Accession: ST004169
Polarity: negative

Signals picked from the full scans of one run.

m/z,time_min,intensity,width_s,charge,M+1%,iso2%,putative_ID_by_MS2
191.018,10.95,4.2e7,18,1,12,3,Citric acid; C6H8O7 [M-H]-
179.020,10.95,7.1e6,12,-,-,-,
89.023,10.99,9.9e6,56,-,-,-,
462.065,11.45,1.3e7,12,1,21,6,C14H18N5O11P [M-H]-
230.529,11.45,1.0e7,12,2,16,-,
89.023,11.55,1.2e7,17,-,-,-,
145.097,11.58,7.0e7,7,-,-,-,
422.086,11.58,5.2e6,12,1,20,8,
145.097,11.66,9.8e7,12,1,7,-,
136.014,11.66,2.7e7,391,-,-,-,
179.020,11.66,7.4e6,273,-,-,-,C6H3N4O3-
89.023,11.74,1.0e7,11,-,-,-,
176.009,12.12,6.7e6,149,-,-,-,
173.103,12.12,2.0e6,16,1,7,-,C6H14N4O2 [M-H]-
94.979,12.25,2.2e6,25,-,-,-,
89.023,12.31,8.7e6,20,-,-,-,
145.097,12.38,2.9e6,12,-,-,-,
203.020,12.42,8.5e6,149,1,8,-,
118.003,12.48,4.2e6,183,-,-,-,
145.097,12.59,2.2e6,10,-,-,-,
94.979,12.89,2.2e6,18,-,-,-,
166.053,13.06,1.9e6,314,-,-,-,
94.979,13.27,2.3e6,12,-,-,-,
89.023,13.30,8.5e6,14,-,-,-,
166.053,13.40,2.0e6,45,-,-,-,
89.023,13.54,9.1e6,31,-,-,-,
94.979,13.68,2.3e6,16,-,-,-,
166.053,14.18,2.0e6,12,-,-,-,
89.023,14.21,9.0e6,30,-,-,-,
94.979,14.35,2.3e6,14,-,-,-,
89.023,14.42,8.4e6,20,-,-,-,
89.023,14.69,8.3e6,12,-,-,-,
166.053,14.82,1.9e6,53,-,-,-,
94.979,14.86,2.3e6,24,-,-,-,
94.979,15.16,2.5e6,18,-,-,-,
166.053,15.23,1.8e6,23,-,-,-,
94.979,15.26,2.4e6,37,-,-,-,
144.974,15.40,2.8e6,6,-,-,-,
122.966,15.43,2.8e6,6,-,-,-,
100.984,15.50,3.5e7,10,-,-,-,
